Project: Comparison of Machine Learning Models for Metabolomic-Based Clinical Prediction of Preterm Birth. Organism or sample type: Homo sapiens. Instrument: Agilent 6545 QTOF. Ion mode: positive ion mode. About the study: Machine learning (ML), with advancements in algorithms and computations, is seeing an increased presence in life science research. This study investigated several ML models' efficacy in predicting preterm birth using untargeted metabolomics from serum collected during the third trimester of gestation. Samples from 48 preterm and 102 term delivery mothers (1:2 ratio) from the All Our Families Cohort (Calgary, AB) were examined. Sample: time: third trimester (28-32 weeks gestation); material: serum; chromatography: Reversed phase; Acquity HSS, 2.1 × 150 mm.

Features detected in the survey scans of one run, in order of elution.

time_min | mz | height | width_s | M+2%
3.92 | 179.127 | 3.9e3 | 3 | -
3.92 | 122.096 | 3.4e3 | 16 | -
3.92 | 359.166 | 2.1e3 | 7 | -
3.93 | 144.101 | 4.3e3 | 4 | -
3.93 | 650.312 | 7.7e2 | 3 | -
3.93 | 125.059 | 4.8e3 | 3 | -
3.93 | 265.153 | 1.1e3 | 4 | -
3.93 | 490.250 | 8.8e2 | 7 | -
3.94 | 190.083 | 2.6e3 | 3 | -
3.94 | 191.029 | 1.3e3 | 4 | -
3.94 | 445.230 | 1.1e3 | 5 | -
3.94 | 125.541 | 8.7e2 | 6 | -
3.94 | 521.295 | 8.5e2 | 10 | -
3.94 | 239.125 | 4.8e3 | 3 | -
3.94 | 194.117 | 3.8e3 | 4 | -
3.94 | 256.116 | 1.5e3 | 5 | -
3.94 | 247.078 | 9.3e2 | 3 | -
3.94 | 128.070 | 8.8e2 | 4 | -
3.94 | 263.136 | 7.8e2 | 7 | -
3.95 | 344.226 | 5.2e3 | 3 | -
3.95 | 176.068 | 2.2e3 | 4 | -
3.95 | 160.133 | 1.4e3 | 3 | -
3.95 | 327.200 | 1.0e3 | 4 | -
3.95 | 142.122 | 7.6e2 | 3 | -
3.95 | 192.063 | 2.9e3 | 4 | -
3.95 | 255.170 | 2.4e3 | 4 | -
3.95 | 303.131 | 2.2e3 | 4 | -
3.95 | 195.063 | 1.3e3 | 9 | -
3.95 | 124.075 | 1.0e3 | 3 | -
3.95 | 101.021 | 8.2e2 | 4 | -
3.95 | 413.214 | 7.4e2 | 4 | -
3.95 | 105.033 | 7.4e2 | 4 | -
3.96 | 163.039 | 2.5e3 | 4 | -
3.96 | 170.081 | 1.3e3 | 3 | -
3.96 | 123.080 | 1.1e3 | 6 | -
3.96 | 404.214 | 4.2e3 | 8 | -
3.96 | 263.073 | 1.7e3 | 3 | -
3.96 | 345.177 | 1.5e3 | 4 | -
3.97 | 397.109 | 2.8e3 | 4 | -
3.97 | 257.098 | 1.9e3 | 11 | -
3.97 | 375.128 | 1.6e3 | 4 | -
3.97 | 211.057 | 1.4e3 | 5 | -
3.97 | 269.185 | 1.1e3 | 3 | -
3.97 | 590.321 | 9.3e2 | 17 | -
3.98 | 183.062 | 2.6e3 | 4 | -
3.98 | 499.250 | 1.4e3 | 4 | -
3.98 | 207.041 | 8.7e2 | 3 | -
3.98 | 144.080 | 5.1e3 | 3 | -
3.98 | 218.138 | 1.3e3 | 7 | -
3.98 | 154.086 | 8.3e2 | 4 | -
3.99 | 764.429 | 2.2e3 | 6 | -
3.99 | 543.277 | 1.9e3 | 5 | -
3.99 | 478.250 | 1.8e3 | 8 | -
3.99 | 360.193 | 1.0e3 | 4 | -
3.99 | 427.230 | 8.6e2 | 5 | -
3.99 | 165.091 | 7.6e2 | 8 | -
3.99 | 589.318 | 3.8e3 | 16 | -
3.99 | 388.219 | 2.6e3 | 4 | -
3.99 | 654.345 | 2.2e3 | 4 | -
3.99 | 151.073 | 1.5e3 | 3 | -
3.99 | 138.065 | 1.4e3 | 4 | -
3.99 | 279.039 | 1.3e3 | 4 | -
3.99 | 95.085 | 1.3e3 | 10 | -
3.99 | 117.020 | 8.5e2 | 4 | -
4.00 | 189.013 | 2.5e3 | 3 | -
4.00 | 234.574 | 1.3e3 | 3 | -
4.00 | 245.185 | 1.3e3 | 4 | -
4.00 | 501.266 | 1.3e3 | 16 | -
4.00 | 557.293 | 1.1e3 | 22 | -
4.00 | 265.104 | 9.2e2 | 7 | -
4.00 | 138.035 | 8.7e2 | 3 | -
4.00 | 519.315 | 7.4e2 | 13 | -
4.00 | 154.049 | 1.1e3 | 4 | -
4.01 | 559.308 | 3.0e3 | 7 | -
4.01 | 305.147 | 1.5e3 | 3 | -
4.01 | 335.157 | 8.6e2 | 3 | -
4.01 | 728.382 | 2.1e3 | 5 | -
4.01 | 542.300 | 2.0e3 | 19 | -
4.01 | 386.203 | 1.8e3 | 15 | -
4.01 | 158.117 | 1.6e3 | 7 | -
4.01 | 226.106 | 1.2e3 | 6 | -
4.01 | 223.153 | 1.1e3 | 4 | -
4.01 | 97.065 | 1.1e3 | 9 | -
4.01 | 290.158 | 1.0e3 | 5 | -
4.01 | 215.022 | 8.5e2 | 9 | -
4.02 | 255.120 | 4.7e3 | 8 | -
4.02 | 363.161 | 2.4e3 | 4 | -
4.02 | 307.161 | 1.1e3 | 5 | -
4.03 | 616.368 | 1.7e3 | 10 | -
4.03 | 198.110 | 1.4e3 | 6 | -
4.03 | 612.334 | 1.3e3 | 19 | -
4.03 | 154.122 | 1.2e3 | 4 | -
4.03 | 192.100 | 9.2e2 | 14 | -
4.03 | 667.377 | 1.6e3 | 7 | -
4.04 | 536.269 | 1.2e3 | 3 | -
4.04 | 281.135 | 7.6e2 | 8 | -
4.04 | 202.088 | 7.4e2 | 3 | -
4.04 | 700.387 | 3.5e3 | 18 | 9
4.04 | 196.058 | 2.2e3 | 4 | -
4.05 | 189.050 | 1.8e3 | 3 | -
4.05 | 595.326 | 1.0e3 | 17 | -
4.05 | 195.063 | 1.4e3 | 4 | -
4.06 | 524.282 | 2.4e3 | 8 | -
4.06 | 463.289 | 1.8e3 | 3 | -
4.06 | 284.184 | 7.6e2 | 3 | -
4.06 | 214.180 | 8.5e2 | 4 | -
4.07 | 100.075 | 3.4e3 | 8 | -
4.07 | 293.185 | 1.6e3 | 3 | -
4.07 | 155.106 | 1.6e3 | 4 | -
4.08 | 185.078 | 3.4e3 | 9 | -
4.08 | 165.048 | 2.0e3 | 4 | -
4.08 | 211.057 | 1.3e3 | 4 | -
4.08 | 169.084 | 1.1e3 | 8 | -
4.08 | 433.202 | 9.2e2 | 4 | -
4.09 | 147.030 | 1.5e3 | 55 | -
4.09 | 297.129 | 1.3e3 | 10 | -
4.09 | 235.069 | 8.9e2 | 5 | -
4.09 | 115.040 | 8.0e2 | 5 | -
4.09 | 128.107 | 4.3e3 | 3 | -
4.10 | 414.198 | 1.4e3 | 4 | -
4.10 | 449.243 | 7.9e2 | 11 | -
4.10 | 191.128 | 7.4e2 | 5 | -
4.10 | 594.324 | 2.9e3 | 15 | -
4.10 | 441.245 | 2.0e3 | 7 | -
4.10 | 275.079 | 1.2e3 | 5 | -
4.11 | 211.143 | 1.4e3 | 4 | -
4.11 | 160.036 | 8.9e2 | 4 | -
4.11 | 317.206 | 3.2e3 | 3 | -
4.11 | 640.359 | 2.1e3 | 15 | -
4.11 | 138.054 | 1.1e3 | 4 | -
4.11 | 314.216 | 7.7e2 | 4 | -
4.12 | 289.151 | 1.4e3 | 18 | -
4.12 | 255.083 | 1.2e3 | 6 | -
4.12 | 264.123 | 9.0e2 | 4 | -
4.13 | 203.138 | 2.5e3 | 3 | -
4.13 | 243.083 | 1.9e3 | 3 | -
4.14 | 95.049 | 2.2e3 | 3 | -
4.14 | 186.068 | 1.9e3 | 3 | -
4.14 | 202.083 | 1.7e3 | 3 | -
4.14 | 153.090 | 1.0e3 | 6 | -
4.14 | 227.125 | 9.5e2 | 7 | -
4.15 | 251.124 | 1.5e3 | 4 | -
4.15 | 263.138 | 1.0e3 | 4 | -
4.15 | 254.137 | 8.9e2 | 5 | -
4.15 | 177.100 | 8.6e2 | 3 | -
4.15 | 224.092 | 8.2e2 | 6 | -
4.15 | 141.091 | 3.1e3 | 3 | -
4.15 | 201.109 | 1.4e3 | 4 | -
4.16 | 205.084 | 1.6e3 | 4 | -
4.16 | 189.050 | 1.5e3 | 3 | -
4.16 | 221.128 | 1.2e3 | 3 | -
4.16 | 202.596 | 7.8e2 | 3 | -
4.17 | 265.119 | 3.1e3 | 6 | -
4.17 | 287.099 | 3.6e3 | 3 | -
4.17 | 753.448 | 9.7e2 | 3 | -
4.17 | 305.147 | 7.7e2 | 3 | -
4.17 | 840.453 | 7.7e2 | 7 | -
4.18 | 114.128 | 2.5e3 | 3 | -
4.18 | 213.073 | 2.1e3 | 3 | -
4.18 | 550.260 | 1.2e3 | 3 | -
4.18 | 223.059 | 9.6e2 | 4 | -
4.18 | 149.023 | 7.7e2 | 6 | -
4.19 | 263.051 | 2.9e3 | 3 | -
4.19 | 372.497 | 1.3e3 | 3 | -
4.19 | 77.038 | 8.8e2 | 4 | -
4.19 | 626.350 | 4.0e3 | 17 | -
4.19 | 202.047 | 3.7e3 | 3 | -
4.19 | 333.150 | 3.6e3 | 4 | -
4.19 | 224.029 | 2.6e3 | 3 | -
4.19 | 207.099 | 1.3e3 | 6 | -
4.19 | 113.986 | 7.4e2 | 3 | -
4.20 | 155.012 | 1.5e3 | 3 | -
4.20 | 227.149 | 1.1e3 | 3 | -
4.20 | 218.012 | 1.1e3 | 4 | -
4.20 | 509.271 | 1.1e3 | 17 | -
4.20 | 218.063 | 9.0e2 | 3 | -
4.20 | 350.206 | 8.0e2 | 4 | -
4.21 | 197.115 | 2.0e3 | 8 | -
4.21 | 291.167 | 1.5e3 | 8 | -
4.21 | 345.178 | 1.5e3 | 6 | -
4.21 | 654.372 | 7.7e2 | 4 | -
4.21 | 193.143 | 3.3e3 | 6 | -
4.22 | 407.187 | 1.2e3 | 4 | -
4.22 | 614.780 | 3.7e3 | 3 | -
4.22 | 269.135 | 3.3e3 | 4 | -
4.22 | 415.511 | 3.1e3 | 3 | -
4.22 | 402.862 | 1.6e3 | 3 | -
4.22 | 312.136 | 1.4e3 | 3 | -
4.22 | 839.450 | 1.3e3 | 19 | -
4.22 | 625.771 | 9.7e2 | 3 | -
4.23 | 235.093 | 2.6e3 | 8 | -
4.23 | 123.080 | 1.8e3 | 5 | -
4.23 | 311.885 | 1.7e3 | 4 | -
4.23 | 622.763 | 1.2e3 | 3 | -
4.23 | 117.090 | 7.8e2 | 5 | -
4.24 | 353.490 | 1.9e3 | 3 | -
4.24 | 521.748 | 1.1e3 | 3 | -
4.24 | 778.445 | 1.1e3 | 12 | -
4.24 | 362.240 | 1.0e3 | 3 | -
4.24 | 116.106 | 8.8e2 | 5 | -
